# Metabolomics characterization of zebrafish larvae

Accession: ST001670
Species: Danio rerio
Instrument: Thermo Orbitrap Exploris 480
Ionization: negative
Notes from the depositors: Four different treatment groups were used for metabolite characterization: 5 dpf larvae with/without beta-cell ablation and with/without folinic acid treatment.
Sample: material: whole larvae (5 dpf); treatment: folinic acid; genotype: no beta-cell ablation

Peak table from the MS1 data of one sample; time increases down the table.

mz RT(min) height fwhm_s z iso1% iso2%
201.026 7.04 1.3e5 34 - - -
422.118 7.04 1.2e5 5 - - -
100.040 7.04 1.1e5 7 - - -
139.043 7.04 1.1e5 11 - - -
258.146 7.04 9.2e4 15 - - -
267.962 7.04 7.5e4 3 - - -
136.033 7.04 6.0e4 3 - - -
159.078 7.05 5.7e5 5 - - -
88.004 7.05 4.7e5 7 - - -
327.156 7.05 1.6e5 3 - - -
102.056 7.05 7.4e4 3 - - -
217.003 7.06 3.8e5 32 - - -
120.032 7.06 3.1e5 7 - - -
103.015 7.06 1.8e5 34 - - -
139.897 7.06 8.0e4 4 - - -
249.059 7.06 7.9e4 3 - - -
121.016 7.06 6.8e4 18 - - -
414.109 7.07 1.9e5 10 - - -
339.093 7.07 1.5e5 4 - - -
285.059 7.07 9.8e4 3 - - -
371.084 7.07 9.2e4 4 - - -
304.034 7.07 8.7e4 11 - - -
271.043 7.07 7.2e4 5 - - -
298.093 7.08 1.1e5 8 - - -
347.079 7.08 6.6e4 5 - - -
293.114 7.09 4.5e5 7 - - -
93.009 7.09 3.8e5 20 - - -
478.219 7.09 2.6e5 3 - - -
187.025 7.09 2.2e5 11 - - -
449.075 7.09 2.1e5 5 - - -
178.051 7.09 1.6e5 9 - - -
255.113 7.09 1.6e5 7 - - -
643.089 7.09 1.1e5 16 - - -
178.062 7.09 7.7e4 10 - - -
203.046 7.10 4.4e5 10 - - -
88.004 7.10 3.8e5 33 - - -
399.129 7.10 3.0e5 3 - - -
188.033 7.10 2.6e5 9 - - -
127.040 7.10 2.4e5 8 - - -
115.040 7.10 2.1e5 18 - - -
295.998 7.10 2.0e5 5 - - -
406.112 7.10 1.7e5 5 - - -
391.151 7.10 1.5e5 3 - - -
160.038 7.10 1.2e5 15 - - -
302.982 7.10 1.2e5 6 - - -
388.099 7.10 9.0e4 4 - - -
245.043 7.12 5.9e5 9 - - -
208.061 7.12 4.9e5 6 - - -
262.070 7.12 3.4e5 6 - - -
399.096 7.12 2.6e5 3 - - -
119.050 7.12 1.7e5 4 - - -
382.114 7.12 1.5e5 7 - - -
201.040 7.13 6.1e5 10 - - -
417.581 7.13 5.9e5 4 - - -
181.064 7.13 4.7e5 5 - - -
403.555 7.13 4.1e5 5 2 43 -
126.965 7.13 4.0e5 91 - - -
153.019 7.13 2.5e5 7 - - -
110.985 7.13 2.2e5 16 - - -
838.174 7.13 1.9e5 4 - - -
147.959 7.13 1.5e5 31 - - -
109.030 7.13 1.3e5 7 - - -
226.178 7.13 1.2e5 3 - - -
83.025 7.13 1.2e5 13 - - -
93.035 7.13 1.1e5 7 - - -
223.073 7.13 1.1e5 5 - - -
342.167 7.13 1.1e5 8 - - -
245.054 7.13 9.7e4 3 - - -
738.540 7.13 9.1e4 5 - - -
358.114 7.13 8.7e4 7 - - -
327.063 7.14 3.7e5 4 - - -
195.074 7.14 3.3e5 3 - - -
178.066 7.14 3.1e5 3 - - -
190.094 7.14 2.6e5 5 - - -
318.101 7.14 2.2e5 3 - - -
237.091 7.14 1.9e5 7 - - -
75.009 7.14 1.8e5 18 - - -
248.054 7.14 1.8e5 7 - - -
282.005 7.14 1.7e5 6 - - -
407.119 7.14 1.6e5 6 - - -
113.024 7.14 1.5e5 13 - - -
417.079 7.14 1.3e5 4 - - -
131.035 7.14 1.1e5 9 - - -
226.072 7.14 8.9e4 7 - - -
328.071 7.15 5.6e5 4 - - -
271.004 7.15 5.3e5 5 - - -
279.099 7.15 4.5e5 5 - - -
333.077 7.15 4.0e5 6 - - -
155.035 7.15 3.7e5 9 - - -
332.125 7.15 2.0e5 3 - - -
125.007 7.15 2.0e5 5 - - -
85.030 7.15 1.8e5 7 - - -
360.130 7.15 1.4e5 6 - - -
285.059 7.15 1.1e5 6 - - -
79.957 7.15 1.0e5 5 - - -
143.035 7.15 1.0e5 9 - - -
275.088 7.16 3.2e5 5 - - -
382.550 7.16 2.9e5 4 - - -
395.071 7.16 2.7e5 3 - - -
251.018 7.16 1.7e5 3 - - -
